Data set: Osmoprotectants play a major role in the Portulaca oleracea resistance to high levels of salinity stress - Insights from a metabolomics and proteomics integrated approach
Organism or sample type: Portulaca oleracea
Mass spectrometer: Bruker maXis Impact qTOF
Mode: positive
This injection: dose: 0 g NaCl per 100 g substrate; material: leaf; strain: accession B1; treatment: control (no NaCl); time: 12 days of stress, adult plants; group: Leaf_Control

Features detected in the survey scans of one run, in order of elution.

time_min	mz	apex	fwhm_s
16.47	705.588	8.0e2	10
16.47	344.231	7.9e2	8
16.47	306.897	1.3e3	25
16.47	424.901	9.2e2	4
16.47	299.261	8.7e2	3
16.48	688.615	1.1e3	18
16.49	922.729	1.2e3	22
16.49	817.674	1.2e3	35
16.49	1025.841	1.2e3	22
16.49	758.891	1.1e3	21
16.50	958.889	1.4e3	24
16.50	310.204	8.2e2	16
16.51	926.822	1.0e3	10
16.51	458.265	8.8e2	7
16.52	683.660	1.1e3	21
16.52	623.036	9.9e2	3
16.52	681.167	9.5e2	4
16.53	372.323	1.6e3	93
16.53	751.543	1.1e3	5
16.53	486.310	9.2e2	4
16.53	801.702	9.0e2	13
16.54	887.798	8.2e2	3
16.55	959.891	1.3e3	21
16.55	700.515	1.0e3	8
16.55	954.692	8.0e2	14
16.56	549.411	1.2e3	174
16.57	384.374	1.3e3	26
16.57	810.088	9.4e2	26
16.57	549.411	1.2e3	174
16.57	874.976	1.1e3	39
16.58	823.765	1.8e3	27
16.58	482.409	1.0e3	14
16.58	868.129	9.0e2	12
16.58	979.819	7.8e2	11
16.60	523.869	1.2e3	70
16.60	926.822	1.0e3	10
16.61	722.521	1.0e3	16
16.62	843.692	1.6e3	34
16.62	861.781	9.8e2	27
16.62	782.732	7.8e2	3
16.62	665.627	1.0e3	10
16.62	778.571	7.9e2	3
16.63	388.257	9.2e2	9
16.63	299.165	8.2e2	2
16.63	784.652	8.1e2	10
16.63	758.229	7.8e2	6
16.64	505.856	9.5e2	5
16.64	300.897	9.0e2	24
16.64	955.695	8.6e2	9
16.64	700.849	8.2e2	11
16.65	424.898	7.9e2	4
16.66	1017.802	8.4e2	8
16.66	752.045	8.4e2	3
16.67	430.247	1.3e3	13
16.67	491.843	1.1e3	22
16.67	433.335	9.6e2	38
16.67	361.031	1.2e3	92
16.67	881.708	9.8e2	9
16.67	719.862	9.3e2	11
16.67	441.302	9.0e2	21
16.67	855.631	9.0e2	11
16.67	681.599	8.9e2	10
16.67	290.185	8.7e2	10
16.67	513.846	8.0e2	4
16.68	809.585	1.2e3	16
16.68	835.946	9.3e2	3
16.69	886.794	1.2e3	22
16.69	783.649	8.8e2	16
16.70	330.339	1.1e3	10
16.70	397.386	1.0e3	14
16.70	378.903	9.6e2	4
16.71	996.874	1.5e3	13
16.71	839.109	7.9e2	5
16.72	415.434	1.8e3	4
16.72	758.557	1.0e3	11
16.72	660.671	7.8e2	9
16.72	1016.800	1.4e3	11
16.72	664.470	1.1e3	28
16.72	522.601	9.0e2	17
16.73	545.513	1.1e3	11
16.73	816.933	1.0e3	18
16.73	1013.236	9.4e2	8
16.73	355.014	8.0e2	12
16.74	844.695	1.2e3	25
16.74	925.671	1.0e3	5
16.74	739.879	8.3e2	10
16.74	867.631	8.0e2	3
16.74	688.614	7.9e2	5
16.75	871.713	1.6e3	13
16.75	999.824	1.1e3	16
16.75	887.797	1.0e3	10
16.75	983.713	8.6e2	13
16.76	1015.796	1.6e3	13
16.77	810.086	8.3e2	13
16.77	989.860	9.8e2	9
16.78	815.717	9.9e2	22
16.79	433.335	1.0e3	3
16.80	896.650	1.1e3	53
16.80	809.586	1.1e3	6
16.81	1005.833	1.2e3	22
16.81	1042.259	8.8e2	6
16.81	985.909	1.8e3	18
16.81	867.628	8.4e2	7
16.83	898.730	1.2e3	28
16.83	458.265	8.9e2	5
16.83	710.689	8.0e2	10
16.84	839.108	1.1e3	17
16.84	482.410	8.0e2	17
16.85	897.152	1.2e3	9
16.86	1006.839	9.3e2	19
16.86	438.383	7.9e2	10
16.86	339.348	1.4e3	37
16.86	827.718	9.3e2	10
16.87	947.745	1.3e3	10
16.87	855.630	9.4e2	13
16.87	874.970	9.2e2	6
16.87	681.168	8.8e2	5
16.88	549.411	1.0e3	25
16.89	930.771	1.3e3	12
16.90	550.633	1.0e3	9
16.90	784.652	9.4e2	9
16.90	948.748	8.3e2	4
16.91	820.747	9.6e2	7
16.91	719.861	8.9e2	7
16.91	881.757	1.5e3	13
16.91	681.499	1.1e3	36
16.91	855.962	9.5e2	7
16.92	623.036	9.8e2	40
16.92	850.843	8.6e2	4
16.93	783.649	1.4e3	12
16.94	837.781	1.4e3	29
16.95	669.624	8.6e2	6
16.95	654.339	8.1e2	8
16.96	310.204	1.2e3	6
16.96	430.917	8.8e2	4
16.96	806.732	8.8e2	12
16.96	700.515	1.0e3	13
16.96	955.193	8.2e2	26
16.97	505.858	9.2e2	4
16.98	687.653	1.4e3	13
16.98	784.797	1.3e3	24
16.98	805.726	1.1e3	14
16.98	344.230	1.0e3	21
16.98	707.580	9.0e2	3
16.98	767.672	9.0e2	15
16.98	913.814	7.8e2	7
16.99	831.691	1.4e3	32
16.99	700.849	1.2e3	13
16.99	768.677	8.0e2	7
17.00	785.802	1.1e3	15
17.01	513.847	9.7e2	5
17.01	720.197	1.0e3	10
17.01	458.265	8.4e2	5
17.01	642.807	7.8e2	7
17.02	912.809	1.1e3	12
17.02	531.857	1.0e3	4
17.02	509.853	9.2e2	10
17.04	722.524	9.4e2	13
17.04	797.750	8.8e2	15
17.04	550.631	8.0e2	4
17.05	664.469	9.4e2	24
17.06	838.607	8.9e2	27
17.06	850.792	8.6e2	8
17.06	870.714	7.9e2	2
17.06	424.902	8.8e2	4
17.07	836.281	8.8e2	10
17.08	857.707	9.8e2	38
17.08	441.301	9.5e2	5
17.08	719.863	9.2e2	6
17.08	1013.234	8.8e2	28
17.09	299.262	9.7e2	8
17.10	951.842	9.3e2	6
17.10	654.338	8.7e2	5
17.11	926.171	1.0e3	2
17.11	751.543	9.6e2	27
17.11	868.129	8.0e2	21
17.11	954.693	8.5e2	25
17.12	739.545	8.4e2	7
17.15	838.789	9.0e2	6
17.15	522.603	8.5e2	17
17.16	780.564	8.5e2	32
17.16	808.747	8.4e2	5
17.16	984.216	9.8e2	13
17.16	809.584	9.4e2	18
17.16	778.575	9.2e2	5
17.17	839.108	9.6e2	10
17.17	816.933	9.0e2	7
17.17	751.542	8.8e2	6
17.17	300.898	8.0e2	7
17.18	777.904	8.4e2	7
17.19	723.022	7.9e2	3
17.20	877.807	1.1e3	10
17.20	896.650	9.5e2	33
17.21	531.858	1.2e3	3
17.22	310.204	1.0e3	3
17.22	836.616	8.2e2	12
17.23	825.779	9.8e2	3
17.23	1042.256	7.8e2	18
17.24	923.020	1.3e3	68
17.25	925.672	1.1e3	24
17.25	700.849	1.0e3	16
17.25	904.821	7.9e2	6
17.26	874.976	1.0e3	6
17.26	300.898	1.0e3	6
17.26	758.558	9.4e2	10
17.28	926.171	9.7e2	4
17.28	810.087	8.6e2	11
17.29	705.658	9.6e2	4
17.30	924.746	1.3e3	16
17.31	344.232	9.0e2	15
17.31	872.777	9.2e2	13
17.32	811.765	9.0e2	22
17.32	368.429	8.4e2	3
17.33	934.888	1.6e3	20
17.33	875.312	8.3e2	7
17.34	862.794	1.7e3	21
17.34	758.558	8.8e2	2
17.36	721.631	1.3e3	13
17.36	1521.986	1.1e3	50
17.36	808.745	9.7e2	7
17.36	698.679	1.5e3	27
17.36	883.722	9.4e2	21
17.37	863.798	1.2e3	31
17.37	491.842	1.0e3	20
17.37	797.586	8.6e2	17
17.38	482.409	9.3e2	26
17.38	855.629	8.4e2	4
17.38	536.445	7.8e2	7
17.40	723.024	1.0e3	5
17.40	531.858	9.9e2	11
17.40	430.917	9.2e2	6
17.40	704.640	8.9e2	9
17.40	929.843	8.3e2	9
17.40	777.909	7.8e2	5
17.41	719.605	1.7e3	33
17.41	441.304	1.0e3	5
17.41	458.265	9.7e2	5
17.41	505.859	8.0e2	16
17.42	939.835	1.1e3	7
17.42	925.671	9.2e2	33
17.42	300.896	9.0e2	7
17.43	935.893	1.4e3	25
17.43	984.216	1.1e3	11
17.43	809.585	9.9e2	15
17.43	758.558	8.2e2	3
17.43	433.336	7.8e2	5
17.44	778.240	1.1e3	34
17.45	926.172	8.1e2	19
17.46	367.117	1.1e3	49
17.46	681.165	8.8e2	3
17.46	938.827	8.0e2	6
17.46	345.135	1.5e3	63
17.46	1010.921	9.7e2	19
17.46	1012.733	9.2e2	8
17.46	751.543	8.7e2	8
17.46	839.108	8.5e2	7
17.47	929.836	9.6e2	10
17.47	855.629	9.4e2	4
17.47	739.210	8.8e2	10
17.47	550.635	8.4e2	6
17.48	681.499	1.0e3	5
17.48	710.689	9.8e2	13
17.48	299.261	8.2e2	13
17.49	759.228	1.5e3	38
17.49	339.349	1.4e3	58
17.49	361.031	1.2e3	34
17.49	961.908	8.4e2	8
17.50	888.809	8.6e2	14
17.50	739.876	8.5e2	3
17.51	846.711	1.3e3	23
17.51	829.733	1.1e3	24
17.51	894.326	8.8e2	10
17.51	826.785	9.8e2	14
17.51	315.160	8.4e2	15
17.53	681.165	1.0e3	2
17.53	781.068	1.0e3	5
17.53	397.274	8.0e2	6
17.54	308.196	9.0e2	8
17.55	654.339	8.5e2	18
17.55	722.521	8.2e2	15
17.56	845.707	1.8e3	15
17.56	623.036	1.1e3	19
17.56	810.088	8.6e2	21
17.56	377.329	7.8e2	5
17.57	700.667	1.2e3	6
17.58	739.545	1.1e3	39
17.58	723.022	8.6e2	3
17.59	664.470	1.1e3	14
17.59	897.150	8.8e2	8
17.59	479.243	8.6e2	5
17.59	388.258	8.0e2	12
17.60	324.155	1.5e3	64
17.60	719.863	8.4e2	4
17.61	949.762	1.4e3	14
17.61	796.746	1.1e3	6
17.61	750.721	1.0e3	11
17.61	983.716	8.1e2	4
17.61	972.899	8.0e2	5
17.62	361.031	1.2e3	34
17.62	780.564	1.0e3	24
17.62	853.806	9.7e2	11
17.62	855.631	8.9e2	8
17.63	339.347	1.1e3	4
17.63	368.429	8.6e2	12
17.64	458.266	9.1e2	18
17.64	1100.298	8.8e2	5
17.65	955.193	1.0e3	54
17.65	1013.236	9.1e2	5
17.66	325.204	9.4e2	41
17.66	720.197	9.0e2	9
17.66	675.611	1.8e3	22
17.66	867.629	1.1e3	66
17.66	1071.277	8.7e2	8
17.67	1043.830	1.3e3	12
17.67	433.335	1.1e3	22
17.67	482.409	9.3e2	26
17.68	531.858	1.3e3	6
17.68	491.842	8.2e2	6
17.69	1027.853	1.1e3	14
17.69	523.869	9.0e2	18
17.70	790.752	8.4e2	10
17.71	438.383	9.4e2	8
17.71	1044.832	1.0e3	16
17.72	691.586	1.6e3	35
17.72	811.682	1.3e3	18
17.74	691.628	1.1e3	14
17.74	900.746	1.1e3	20
17.74	482.410	1.1e3	3
17.74	299.261	8.4e2	11
17.74	816.601	7.8e2	3
17.75	795.709	8.8e2	5
17.76	888.810	1.1e3	11
17.76	797.252	1.1e3	4
17.76	676.613	9.1e2	24
17.76	883.772	1.2e3	22
17.76	695.581	1.0e3	19
17.76	790.752	8.4e2	10
17.77	710.689	1.0e3	18
17.77	692.589	9.6e2	25
17.77	954.693	9.4e2	4
17.77	812.688	7.8e2	6
17.78	811.801	1.2e3	10
17.78	914.826	1.2e3	15
17.78	395.371	1.1e3	19
17.79	926.172	1.0e3	23
17.80	832.734	1.2e3	9
17.80	509.853	1.0e3	8
17.80	310.205	8.2e2	9
17.81	816.934	1.0e3	19
17.81	896.651	1.0e3	7
17.81	670.657	9.7e2	23
17.81	915.828	8.0e2	4
17.81	837.781	9.0e2	8
17.81	815.754	8.4e2	11
17.81	470.337	8.4e2	5
17.83	304.898	1.1e3	8
17.83	299.261	9.3e2	4
17.83	368.431	8.4e2	4
17.84	810.799	1.3e3	12
17.84	306.897	1.3e3	69
17.84	831.729	1.3e3	14
17.84	781.066	8.6e2	11
17.85	855.637	1.0e3	19
17.85	361.031	9.3e2	18
17.85	550.635	8.2e2	23
17.86	712.558	1.4e3	18
17.86	809.585	1.2e3	20
17.86	983.714	9.8e2	17
17.86	505.858	8.2e2	6
17.86	388.259	7.9e2	5
17.87	522.604	1.1e3	28
17.88	664.470	1.1e3	19
17.88	879.820	1.0e3	23
17.89	482.409	9.5e2	24
17.89	915.829	9.5e2	3
17.90	751.544	9.0e2	30
17.90	874.976	8.2e2	5
17.90	536.444	7.8e2	4
17.91	719.864	1.1e3	8
17.91	415.433	9.4e2	9
17.91	847.763	9.2e2	14
17.91	816.600	9.0e2	5
17.91	849.782	8.9e2	15
17.92	700.850	1.3e3	20
17.92	722.523	1.1e3	13
17.93	681.165	7.9e2	4
17.93	327.081	7.9e2	10
17.94	954.693	9.8e2	15
17.95	641.626	8.7e2	7
17.95	531.858	8.5e2	5
17.96	839.798	9.8e2	34
17.96	424.368	8.7e2	4
17.96	905.837	1.5e3	11
17.96	960.905	1.5e3	39
17.96	834.721	1.1e3	10
17.96	299.261	9.4e2	6
17.96	688.704	9.0e2	10
17.97	846.763	1.6e3	22
17.97	974.778	9.2e2	11
17.97	852.803	9.2e2	8
